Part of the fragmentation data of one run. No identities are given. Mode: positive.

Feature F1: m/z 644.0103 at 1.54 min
171.0731 (405), 175.1208 (523), 183.1137 (219), 205.0968 (215), 226.1582 (215), 231.1003 (236), 244.1437 (283), 300.1122 (341), 322.0730 (253), 373.1726 (274), 393.2610 (202), 405.1799 (211), 410.1759 (240), 413.2240 (207), 453.2519 (283), 457.2048 (725), 481.6519 (240), 488.2014 (202), 533.5901 (249), 580.3265 (363), 602.0184 (523), 644.0093 (999)

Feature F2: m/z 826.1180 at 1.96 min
146.0604 (35), 188.0712 (362), 189.0743 (37), 205.0982 (127), 540.0068 (34), 622.0285 (999), 623.0298 (125), 624.0336 (35)

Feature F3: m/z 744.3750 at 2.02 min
209.1279 (126), 237.1248 (412), 418.2084 (168), 430.2108 (253), 446.2055 (483), 449.2249 (123), 458.2065 (268), 476.2205 (435), 573.2622 (159), 622.0324 (173), 627.3143 (126), 660.3308 (374), 661.3431 (201), 672.3293 (357), 673.3441 (163), 690.3466 (999), 691.3465 (568), 708.3624 (160), 726.3703 (309), 727.3609 (280), 741.3651 (222), 744.3759 (605)

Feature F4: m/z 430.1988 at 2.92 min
86.0973 (173), 129.0706 (49), 167.0805 (55), 211.1443 (74), 252.1217 (59), 261.1235 (110), 270.1480 (61), 287.1561 (64), 301.1550 (51), 310.1592 (318), 316.1429 (228), 330.1395 (156), 380.6633 (999), 381.1657 (465), 381.6688 (87), 382.1636 (63), 383.2038 (61), 400.2005 (54), 407.1971 (81), 407.6948 (67), 423.1939 (105), 430.1971 (258)

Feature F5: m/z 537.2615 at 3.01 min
86.0979 (409), 107.0513 (213), 136.0743 (255), 138.0573 (194), 150.0908 (370), 182.1245 (207), 198.1115 (228), 214.0854 (169), 216.1234 (332), 235.1474 (207), 313.1574 (999), 314.1586 (203), 325.1670 (370), 333.1810 (175), 341.1542 (245), 361.1736 (416), 379.1902 (198), 405.2112 (401), 445.7112 (357), 495.2430 (531), 495.7365 (500), 519.2532 (312)

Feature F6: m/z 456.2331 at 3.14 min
86.0950 (240), 136.0760 (999), 137.0786 (114), 169.0975 (75), 217.1330 (120), 229.1577 (221), 230.1611 (168), 235.1441 (433), 278.1694 (101), 283.1609 (112), 299.8439 (104), 313.9488 (73), 335.1705 (81), 357.6736 (80), 365.9622 (78), 388.7271 (70), 394.1961 (95), 394.9820 (83), 405.2082 (167), 406.2083 (120), 407.1970 (84), 412.1178 (84)

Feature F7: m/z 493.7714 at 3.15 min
86.0951 (279), 116.0721 (871), 136.0784 (352), 155.0821 (327), 172.0459 (145), 185.1632 (134), 191.1217 (151), 213.1567 (177), 229.1556 (203), 235.1422 (510), 245.1250 (164), 246.1328 (151), 252.1382 (281), 263.1380 (134), 297.1275 (141), 302.1523 (143), 337.2227 (999), 342.1902 (229), 365.2197 (400), 399.2021 (547), 400.2104 (216), 419.1535 (134)

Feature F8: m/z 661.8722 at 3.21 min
84.0450 (51), 86.0968 (41), 101.0724 (55), 120.0797 (34), 197.1305 (49), 209.0943 (40), 242.1512 (42), 245.1146 (999), 246.1176 (153), 296.2010 (46), 298.1786 (121), 342.1786 (90), 345.7145 (55), 355.1676 (59), 397.2440 (88), 455.2617 (58), 472.3008 (51), 496.3109 (228), 497.3156 (65), 583.3251 (191), 584.3279 (69), 585.3259 (37)

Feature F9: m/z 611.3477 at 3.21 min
86.0977 (133), 101.0707 (53), 169.1357 (62), 187.1091 (29), 197.1300 (84), 201.1246 (29), 245.1148 (999), 246.1160 (95), 296.1999 (168), 342.1810 (91), 393.2467 (37), 395.2683 (52), 396.2713 (49), 455.2648 (85), 456.2677 (36), 472.2895 (36), 473.2948 (33), 492.3164 (44), 555.3248 (59), 583.3234 (138), 584.3328 (67), 609.3408 (35)

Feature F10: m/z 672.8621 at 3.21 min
129.1057 (111), 171.1127 (92), 199.1089 (246), 229.1586 (135), 234.1359 (91), 242.1518 (88), 245.1184 (378), 296.1966 (151), 298.1753 (225), 360.1909 (129), 395.2730 (185), 397.2466 (246), 473.2762 (999), 474.2812 (309), 497.3082 (88), 605.2986 (99), 622.0261 (91), 622.3379 (93), 623.0272 (93), 626.3213 (92), 661.3242 (92), 672.8621 (261)

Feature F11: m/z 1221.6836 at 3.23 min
86.0594 (78), 228.1112 (80), 369.1337 (83), 583.3187 (204), 584.3227 (116), 705.9571 (85), 730.3398 (85), 777.3022 (90), 827.4272 (968), 828.4312 (323), 829.4160 (98), 849.5215 (290), 881.1700 (80), 977.5920 (165), 978.5812 (344), 979.5858 (137), 981.7438 (83), 1026.6636 (80), 1037.0725 (80), 1052.8010 (85), 1217.6431 (80), 1221.6794 (999)

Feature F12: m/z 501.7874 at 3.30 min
86.0969 (570), 127.0856 (146), 136.0751 (517), 155.0792 (371), 183.1513 (194), 185.1651 (664), 213.1636 (115), 218.1394 (113), 224.1436 (118), 229.1549 (999), 245.1290 (311), 246.1399 (170), 252.1221 (146), 261.1243 (215), 268.1682 (142), 286.1775 (113), 363.1153 (113), 367.2383 (129), 383.2289 (630), 388.1822 (199), 399.2144 (113), 458.4970 (118)

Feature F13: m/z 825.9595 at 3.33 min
86.0964 (175), 147.0813 (132), 227.1048 (515), 230.1163 (328), 231.1152 (134), 245.1148 (322), 284.1589 (126), 296.1981 (140), 326.1630 (141), 341.1615 (168), 344.1812 (999), 345.1864 (162), 369.1705 (147), 455.2338 (138), 527.2757 (138), 583.3143 (443), 608.3446 (183), 624.3739 (238), 626.3497 (254), 708.4006 (160), 725.4186 (733), 726.4290 (177)

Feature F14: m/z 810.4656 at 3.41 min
197.1244 (39), 200.1407 (32), 228.1345 (79), 245.1285 (40), 263.1377 (199), 264.1459 (21), 325.1953 (20), 360.1931 (999), 361.1942 (127), 459.2625 (57), 591.0753 (20), 620.3492 (35), 636.3666 (21), 638.3477 (24), 657.5211 (24), 776.8121 (20)

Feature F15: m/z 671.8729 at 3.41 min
169.1334 (949), 170.1333 (110), 183.1181 (110), 197.1294 (899), 199.1385 (255), 215.1465 (100), 244.1293 (210), 269.1077 (100), 280.0395 (114), 296.1960 (999), 308.2026 (98), 315.1269 (114), 341.1917 (171), 342.1890 (246), 359.3118 (93), 367.2653 (98), 395.2738 (187), 447.4341 (103), 473.1183 (126), 473.2699 (109), 607.3276 (105), 671.8781 (308)

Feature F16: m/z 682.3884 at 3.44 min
167.1207 (156), 173.1283 (187), 198.1375 (161), 263.1388 (500), 276.9825 (166), 317.1961 (148), 359.1562 (143), 360.1890 (999), 361.1971 (284), 423.1782 (156), 453.2531 (471), 486.2783 (143), 518.7484 (143), 537.3003 (247), 610.3400 (159), 620.3382 (177), 636.3450 (143), 644.0015 (195), 645.2869 (148), 653.3588 (445), 654.3680 (148), 679.3412 (203)

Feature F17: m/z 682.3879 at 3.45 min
169.1340 (122), 173.1254 (101), 197.1293 (108), 198.1327 (111), 213.1219 (123), 217.0926 (101), 226.1196 (109), 263.1373 (388), 264.1373 (106), 294.1945 (104), 340.1663 (134), 341.1888 (108), 356.2296 (103), 360.1912 (999), 361.1911 (277), 425.2614 (129), 438.1241 (104), 453.2522 (137), 483.2207 (92), 617.6567 (92), 622.0464 (109), 653.3698 (148)

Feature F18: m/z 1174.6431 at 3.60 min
227.1031 (92), 336.1585 (94), 344.1821 (999), 345.1743 (304), 472.2350 (198), 477.1963 (98), 568.2763 (100), 583.3210 (150), 584.3232 (106), 584.3530 (122), 624.9706 (100), 644.0191 (120), 744.0942 (100), 797.4967 (98), 809.4191 (94), 920.6364 (98), 926.4987 (643), 927.5050 (264), 961.7333 (98), 1032.6023 (88), 1149.2623 (90), 1172.7875 (108)

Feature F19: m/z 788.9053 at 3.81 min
207.0796 (87), 334.1856 (98), 344.1964 (141), 389.2229 (91), 390.7085 (100), 399.4753 (123), 409.2151 (95), 410.2147 (136), 456.2782 (96), 458.8689 (86), 502.7079 (91), 600.3216 (100), 600.7983 (109), 614.8138 (136), 656.3166 (87), 713.9564 (100), 745.7805 (100), 752.2814 (141), 776.2034 (112), 785.8924 (999), 786.3973 (166), 786.9114 (228)

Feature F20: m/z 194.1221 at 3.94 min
77.0405 (116), 102.9370 (36), 107.0502 (664), 108.0534 (52), 108.9097 (29), 110.0802 (43), 112.9224 (37), 112.9910 (45), 113.9666 (71), 135.0453 (999), 136.0481 (99), 136.9282 (36), 147.0909 (59), 149.0092 (41), 154.0666 (35), 154.9432 (59), 155.9846 (75)

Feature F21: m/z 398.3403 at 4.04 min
84.0440 (58), 98.9760 (81), 103.0080 (84), 112.9921 (78), 114.0559 (59), 115.9623 (89), 149.9909 (59), 163.0856 (82), 179.0933 (67), 188.9208 (62), 197.0652 (64), 232.9675 (73), 247.9350 (79), 257.1202 (79), 260.0597 (65), 266.2487 (67), 296.0514 (68), 304.9165 (61), 322.0555 (73), 334.9508 (70), 353.9601 (59), 398.3399 (999)

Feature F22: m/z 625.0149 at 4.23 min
393.9705 (30), 413.9790 (27), 455.9867 (30), 475.9947 (32), 477.9885 (55), 540.0075 (125), 558.0187 (46), 622.0285 (999), 623.0320 (190)

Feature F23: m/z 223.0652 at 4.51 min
98.9882 (78), 101.9500 (76), 102.9682 (73), 103.0512 (76), 113.0699 (64), 117.0170 (83), 120.0800 (102), 133.0116 (108), 138.9976 (95), 143.9483 (86), 149.0166 (78), 149.0428 (93), 151.0256 (139), 155.9747 (95), 164.0812 (68), 177.0447 (100), 191.0016 (455), 207.0308 (999), 208.0358 (173), 209.0124 (747), 210.0146 (181), 220.9143 (113)

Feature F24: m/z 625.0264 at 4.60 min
393.9716 (27), 413.9799 (21), 455.9880 (24), 475.9931 (34), 477.9883 (47), 540.0061 (152), 541.0078 (21), 558.0162 (55), 622.0290 (999), 623.0322 (160)

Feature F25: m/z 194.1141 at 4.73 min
85.9431 (79), 90.9029 (88), 95.0512 (76), 105.0452 (58), 107.0493 (999), 108.0498 (92), 124.1102 (90), 127.9988 (56), 135.0450 (861), 148.1153 (53), 150.0521 (106), 155.0729 (118), 170.1063 (86), 176.9082 (51), 185.0072 (115)

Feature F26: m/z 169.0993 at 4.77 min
84.9607 (999), 86.9643 (67), 98.0591 (86), 98.9832 (102), 102.9719 (67), 120.0322 (49), 128.0208 (67), 133.0343 (73), 142.9871 (54), 147.9445 (89), 158.9724 (41)

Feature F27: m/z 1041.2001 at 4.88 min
355.2650 (319), 356.2674 (93), 373.2755 (651), 374.2767 (177), 375.2813 (37), 623.4061 (181), 623.9138 (110), 624.4083 (37), 632.4125 (999), 632.9142 (680), 633.4142 (304), 633.9179 (103), 634.4173 (75), 799.5740 (65), 817.5764 (240), 818.5797 (120), 819.5806 (40), 836.5567 (54), 837.0630 (43), 855.5283 (638), 856.5370 (329), 857.5318 (90)

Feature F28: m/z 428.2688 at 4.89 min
107.0871 (22), 133.1050 (24), 145.1016 (26), 147.1175 (21), 159.1176 (33), 199.1505 (22), 213.1660 (34), 227.1449 (31), 227.1788 (23), 241.1956 (21), 245.1552 (53), 337.2509 (41), 355.2640 (999), 356.2682 (231), 357.2679 (36), 373.2755 (58), 374.2765 (20), 393.2100 (23), 411.2184 (37)

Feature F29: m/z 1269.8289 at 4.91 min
373.2690 (21), 450.2597 (22), 453.2614 (121), 454.2527 (32), 471.2630 (25), 659.3818 (20), 825.5131 (20), 843.5374 (20), 856.5369 (74), 857.5320 (85), 859.5400 (24), 861.5428 (999), 862.5470 (484), 863.5471 (107), 864.5560 (27), 879.5712 (27), 880.5484 (34), 1023.3216 (21)

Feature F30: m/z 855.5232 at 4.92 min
226.9527 (60), 259.1703 (51), 262.1079 (59), 356.2741 (65), 378.2384 (87), 431.2728 (181), 432.2841 (63), 435.2369 (93), 447.2421 (636), 448.2462 (94), 453.2546 (143), 465.2517 (314), 466.2589 (242), 483.2643 (262), 484.2647 (94), 485.2783 (87), 521.2510 (71), 605.2049 (60), 652.3694 (54), 683.1895 (51), 710.8134 (74), 855.5304 (999)

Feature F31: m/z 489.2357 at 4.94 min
80.9474 (450), 82.9458 (300), 111.0817 (79), 227.1476 (93), 248.9231 (79), 310.0517 (76), 337.2592 (86), 393.2189 (154), 411.2221 (167), 429.2233 (81), 429.2589 (110), 431.2774 (256), 432.2773 (85), 433.2345 (116), 434.2547 (129), 447.2370 (575), 448.2439 (85), 453.2547 (320), 454.2698 (149), 465.2517 (999), 471.2668 (75), 483.2620 (180)

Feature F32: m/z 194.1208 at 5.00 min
77.0384 (115), 86.9750 (45), 105.0689 (72), 106.0744 (69), 107.0489 (621), 122.0848 (48), 134.9496 (42), 135.0448 (999), 136.0466 (125), 141.0753 (64), 141.1388 (45), 154.0816 (72), 166.1093 (62), 167.0845 (53), 174.0234 (88), 180.0208 (75), 180.9089 (53), 181.0979 (43), 182.9098 (45)

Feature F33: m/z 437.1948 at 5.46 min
96.9197 (92), 120.0782 (137), 128.9522 (90), 132.9264 (97), 186.9223 (95), 203.1042 (70), 232.9249 (110), 236.9196 (90), 237.0990 (97), 252.9445 (67), 259.0843 (67), 261.1132 (132), 281.1453 (127), 289.1038 (70), 293.1330 (100), 307.0119 (145), 308.9081 (87), 321.1666 (82), 366.1885 (110), 395.2549 (95), 419.1390 (85), 437.1910 (999)

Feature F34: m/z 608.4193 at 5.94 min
215.1798 (36), 221.1513 (21), 235.1684 (30), 247.1716 (48), 261.1828 (24), 339.2668 (46), 357.2798 (999), 358.2814 (245), 359.2883 (44), 394.2654 (21), 403.2668 (43), 412.2733 (29), 413.2351 (38), 431.2467 (148), 432.2525 (38), 449.2566 (254), 450.2596 (84), 451.2621 (22), 467.2699 (136), 468.2715 (47), 608.4198 (24)

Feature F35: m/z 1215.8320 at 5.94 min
431.2569 (55), 437.2647 (110), 823.5393 (999), 824.5432 (535), 825.5431 (131), 826.5477 (36), 829.5571 (186), 830.5607 (62)

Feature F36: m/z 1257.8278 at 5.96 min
473.2416 (999), 474.2429 (234), 475.2408 (368), 476.2448 (59), 829.5453 (23), 863.5197 (30), 865.5372 (84), 866.5233 (26), 868.5473 (21)

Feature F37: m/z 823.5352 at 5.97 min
226.9525 (56), 431.2581 (216), 432.3056 (42), 433.2453 (50), 434.2307 (37), 437.1856 (54), 437.2610 (139), 438.2637 (57), 441.7340 (43), 449.2567 (121), 450.2708 (94), 450.5209 (41), 468.2660 (66), 469.2422 (44), 574.2540 (61), 601.3807 (52), 609.3788 (41), 616.9375 (38), 627.3926 (151), 627.9016 (55), 727.1564 (64), 823.5400 (999)

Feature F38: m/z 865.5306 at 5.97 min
80.9485 (97), 82.9469 (77), 315.1884 (40), 355.1438 (46), 372.1881 (56), 381.1479 (44), 415.2702 (38), 427.2052 (41), 437.2598 (324), 453.2180 (41), 461.2420 (40), 469.2722 (44), 473.1837 (48), 473.2426 (999), 474.2439 (272), 475.2400 (269), 476.2389 (52), 607.2053 (41), 627.9169 (41), 751.0430 (42), 790.3235 (38), 824.5367 (92)

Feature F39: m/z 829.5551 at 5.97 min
81.0685 (23), 143.1179 (23), 331.1790 (20), 415.2817 (116), 437.1939 (41), 437.2651 (999), 438.2005 (44), 438.2646 (193), 439.2686 (36), 441.2470 (30), 455.2741 (55), 456.2630 (40), 503.9561 (27), 757.5059 (61), 758.4982 (41), 775.5078 (24), 827.5394 (25)

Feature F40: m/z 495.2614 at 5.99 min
127.0773 (339), 145.0141 (119), 169.0995 (92), 177.0228 (81), 181.0854 (81), 183.1186 (77), 197.0831 (81), 224.9401 (113), 310.0519 (85), 321.2489 (79), 363.1523 (77), 413.2502 (81), 416.2747 (83), 431.2370 (115), 433.2843 (138), 437.2647 (999), 439.2599 (87), 440.2827 (77), 449.1996 (121), 449.2526 (87), 460.3156 (113), 478.1069 (100)

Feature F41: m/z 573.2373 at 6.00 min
178.0060 (155), 184.0792 (87), 235.9500 (112), 262.9091 (68), 315.0012 (91), 316.9056 (107), 372.1182 (114), 408.1342 (75), 411.1991 (73), 413.2444 (96), 432.2386 (105), 436.8185 (73), 437.2668 (999), 438.2587 (322), 438.8538 (103), 449.2614 (64), 505.2583 (205), 511.2115 (64), 513.1698 (78), 529.1671 (66), 531.1743 (73), 545.1692 (73)

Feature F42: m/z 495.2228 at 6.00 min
80.9488 (95), 81.0730 (93), 102.0542 (69), 117.9438 (95), 134.1017 (83), 177.0226 (87), 226.9557 (95), 247.0552 (95), 279.1547 (87), 305.1532 (102), 358.2946 (104), 427.1951 (87), 431.1409 (69), 431.2493 (199), 437.2642 (999), 439.2721 (116), 450.2486 (147), 455.2771 (264), 455.3330 (81), 476.9984 (79), 493.2336 (81), 495.2240 (112)

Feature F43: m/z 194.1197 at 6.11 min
94.0634 (64), 97.9962 (83), 107.0500 (477), 126.0232 (76), 133.9380 (58), 135.0435 (999), 135.8871 (93), 136.9403 (44), 137.0494 (125), 149.0749 (75), 159.0043 (61), 166.0739 (95), 192.1444 (63)

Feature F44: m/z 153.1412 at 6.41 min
81.0426 (53), 85.0665 (61), 96.0815 (116), 99.0898 (49), 125.1077 (70), 149.1011 (50), 153.1409 (999)

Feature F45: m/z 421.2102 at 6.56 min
80.9505 (82), 82.9453 (107), 83.0609 (91), 90.9785 (78), 127.0746 (109), 144.9926 (78), 161.0224 (82), 164.9300 (75), 184.8869 (102), 199.1164 (78), 242.9174 (80), 247.1982 (75), 325.2555 (80), 377.2507 (135), 421.2071 (999)

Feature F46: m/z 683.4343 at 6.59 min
83.0872 (48), 90.9746 (45), 135.0026 (36), 140.0664 (30), 158.9654 (38), 203.0701 (45), 226.9524 (54), 231.1183 (31), 299.0610 (35), 307.1586 (34), 356.0792 (32), 356.8353 (34), 360.0278 (33), 360.2195 (30), 388.8575 (31), 407.2328 (40), 458.8671 (31), 493.7516 (39), 500.1528 (41), 597.3341 (34), 681.4339 (47), 683.4326 (999)

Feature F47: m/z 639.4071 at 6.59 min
90.9766 (39), 106.9639 (50), 123.0444 (43), 124.0864 (58), 156.0746 (41), 158.9635 (55), 184.1100 (59), 216.9221 (98), 216.9477 (55), 226.8759 (62), 228.8887 (53), 231.1050 (45), 232.9314 (50), 234.0407 (40), 300.8996 (43), 302.9046 (52), 366.1569 (59), 435.9318 (44), 448.8046 (39), 570.3007 (76), 594.1065 (46), 639.4118 (999)

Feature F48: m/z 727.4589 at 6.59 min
158.9665 (52), 175.0985 (60), 200.9504 (111), 229.1309 (69), 252.8799 (82), 283.0035 (75), 320.8665 (184), 362.9329 (76), 363.1368 (81), 387.0434 (61), 388.8507 (51), 393.3033 (55), 456.7784 (58), 457.8243 (51), 461.0683 (105), 472.0023 (54), 546.7876 (52), 689.4422 (55), 712.7400 (87), 724.4879 (54), 725.4669 (52), 727.4575 (999)

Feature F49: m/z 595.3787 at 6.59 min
111.0419 (55), 121.0301 (60), 155.0685 (45), 184.8927 (68), 200.9559 (123), 215.0878 (73), 216.1034 (71), 226.9298 (49), 232.9286 (46), 252.8748 (158), 280.9247 (60), 303.1410 (69), 320.8673 (177), 322.8573 (50), 323.9201 (64), 361.1744 (48), 409.1050 (49), 440.1728 (58), 460.0827 (46), 518.3221 (53), 592.3300 (75), 595.3845 (999)

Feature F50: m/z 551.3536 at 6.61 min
89.0602 (49), 94.0398 (55), 136.0617 (51), 156.0803 (44), 170.0917 (35), 211.0338 (35), 212.1037 (35), 216.0899 (44), 227.0818 (50), 251.1237 (36), 256.2575 (50), 270.2847 (40), 309.1992 (30), 345.2404 (67), 346.2510 (36), 346.8039 (33), 404.7454 (45), 420.2351 (52), 438.2718 (36), 485.3034 (33), 485.3769 (29), 551.3572 (999)

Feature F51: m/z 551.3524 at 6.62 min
103.0072 (62), 111.0403 (42), 112.0501 (50), 147.1230 (111), 156.0733 (66), 195.0684 (52), 198.8602 (60), 200.9498 (42), 210.0528 (52), 216.0049 (46), 266.1857 (52), 268.3078 (51), 287.1440 (44), 298.3472 (96), 323.2830 (46), 345.2396 (118), 425.2173 (64), 437.2665 (105), 484.2404 (54), 532.8362 (44), 536.2921 (44), 551.3571 (999)

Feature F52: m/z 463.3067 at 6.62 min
90.9759 (209), 132.9934 (100), 158.9654 (161), 187.0900 (92), 193.0841 (122), 203.1063 (92), 207.1358 (66), 210.1135 (95), 211.1499 (85), 252.8822 (116), 260.0724 (106), 284.8496 (119), 299.0719 (116), 399.2826 (111), 414.1984 (79), 423.2126 (53), 460.3458 (106), 463.3029 (999)

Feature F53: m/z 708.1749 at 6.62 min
90.9668 (515), 136.1208 (562), 173.1210 (656), 200.9538 (890), 260.8701 (937), 293.1387 (531), 300.8035 (531), 301.1676 (593), 370.8859 (577), 374.3030 (609), 437.1921 (796), 437.2645 (999), 446.9376 (749), 452.2856 (577), 538.2755 (577), 568.6494 (546), 573.2347 (515), 589.6962 (687), 608.7802 (531), 638.3893 (562), 639.3292 (515), 691.5721 (562)

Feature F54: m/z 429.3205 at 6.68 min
90.9779 (357), 91.9816 (68), 107.9575 (55), 150.0508 (53), 150.1351 (53), 152.1842 (39), 158.9663 (347), 179.0686 (57), 184.8901 (73), 192.9178 (46), 204.0652 (84), 226.9550 (208), 324.3148 (50), 344.8083 (37), 364.2661 (37), 381.2533 (53), 385.2190 (64), 425.1606 (54), 429.3195 (999)

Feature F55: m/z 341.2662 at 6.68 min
80.9492 (117), 81.0735 (107), 83.0847 (92), 96.0883 (86), 100.0741 (132), 111.0795 (92), 111.1173 (121), 112.0871 (88), 114.1275 (92), 115.0938 (94), 128.1058 (96), 149.1325 (98), 171.1594 (119), 180.1076 (84), 225.0493 (98), 238.0823 (102), 268.2584 (125), 268.3008 (90), 281.1019 (86), 298.2680 (115), 321.3265 (86), 341.2646 (999)

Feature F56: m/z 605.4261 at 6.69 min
83.0635 (50), 90.9790 (40), 135.0463 (41), 138.0771 (37), 171.0692 (53), 184.8910 (141), 200.9530 (529), 201.9568 (47), 226.9582 (51), 237.1034 (37), 277.2094 (42), 290.1531 (64), 292.8777 (45), 311.2484 (33), 336.9293 (146), 342.7708 (37), 357.1427 (43), 384.7782 (50), 402.2390 (70), 452.2680 (37), 501.2937 (41), 605.4200 (999)

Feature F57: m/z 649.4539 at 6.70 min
124.9707 (51), 153.0542 (48), 158.9534 (64), 167.0643 (46), 174.9536 (46), 174.9714 (43), 207.0101 (48), 216.9436 (50), 226.9536 (86), 242.9389 (59), 247.0655 (56), 310.2133 (44), 310.8394 (114), 311.8367 (43), 343.0315 (54), 346.2469 (44), 377.2659 (90), 378.8953 (51), 430.3016 (51), 577.2933 (63), 646.5141 (50), 649.4498 (999)

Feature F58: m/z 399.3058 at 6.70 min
80.9489 (73), 119.0036 (44), 128.9534 (118), 184.8887 (43), 185.8867 (74), 193.0439 (70), 200.9167 (71), 273.1072 (48), 287.1219 (44), 343.1700 (55), 397.2076 (30), 397.2863 (33), 399.3077 (999)

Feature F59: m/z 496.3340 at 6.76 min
90.9777 (693), 158.9655 (999), 226.9527 (580), 227.8795 (113), 243.8452 (62), 291.8570 (60), 303.1382 (60), 305.1189 (106), 322.1812 (67), 385.1648 (64), 414.9946 (69), 421.2551 (136), 437.0187 (62), 453.2599 (127), 465.2939 (122), 468.2471 (74), 493.2227 (166), 493.2809 (354), 494.2802 (212), 494.4273 (85), 494.4639 (99), 496.3314 (548)

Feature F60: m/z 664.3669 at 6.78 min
146.9166 (47), 158.9640 (155), 174.9568 (66), 200.9446 (54), 208.0283 (45), 218.0809 (46), 226.9537 (226), 240.9413 (45), 252.8801 (108), 320.8722 (77), 329.2587 (43), 373.2356 (51), 388.8448 (45), 394.8906 (52), 546.2927 (65), 581.2324 (45), 603.3478 (51), 608.2991 (95), 609.3099 (53), 646.3455 (49), 647.4723 (47), 664.3659 (999)

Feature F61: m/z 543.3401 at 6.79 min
90.9778 (54), 184.8854 (32), 200.9530 (269), 226.8766 (84), 232.1323 (56), 252.8755 (40), 256.2634 (71), 273.1846 (46), 283.2617 (30), 284.2956 (32), 294.8662 (62), 311.2896 (53), 407.2415 (999), 408.2470 (315), 409.2537 (32), 474.2934 (46), 476.2933 (151), 477.3015 (34), 487.2763 (53), 488.2794 (51), 541.3261 (32), 543.3409 (584)

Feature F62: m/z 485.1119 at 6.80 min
90.9753 (106), 140.0701 (103), 161.0936 (132), 163.1466 (100), 164.2120 (115), 200.2048 (147), 224.8830 (115), 227.0367 (123), 228.2365 (132), 237.1072 (100), 257.0353 (106), 281.2498 (100), 313.3020 (88), 321.1317 (141), 357.1325 (97), 420.9939 (115), 437.2659 (623), 438.2867 (85), 441.0112 (106), 482.3126 (176), 482.5230 (103), 485.1186 (999)

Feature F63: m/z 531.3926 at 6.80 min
83.0589 (28), 127.0866 (28), 129.9551 (31), 158.9638 (110), 161.0780 (33), 189.9938 (32), 213.0172 (28), 224.1357 (27), 225.0495 (28), 240.1132 (38), 283.2638 (78), 284.8194 (28), 314.0844 (38), 353.1563 (27), 383.2166 (26), 395.2005 (32), 409.2232 (48), 455.2050 (34), 529.2750 (37), 529.3676 (64), 529.4584 (29), 531.3860 (999)

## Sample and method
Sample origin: Prevotella nigrescens
MS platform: maXis
Sample: strain: Prevotella nigrescens F0103; time: 72 h anaerobic incubation; material: bacterial culture; extract: methanol; medium: reinforced clostridial medium with bile salts; method: polar C18 reverse phase, positive ESI, maXis Q-ToF
Data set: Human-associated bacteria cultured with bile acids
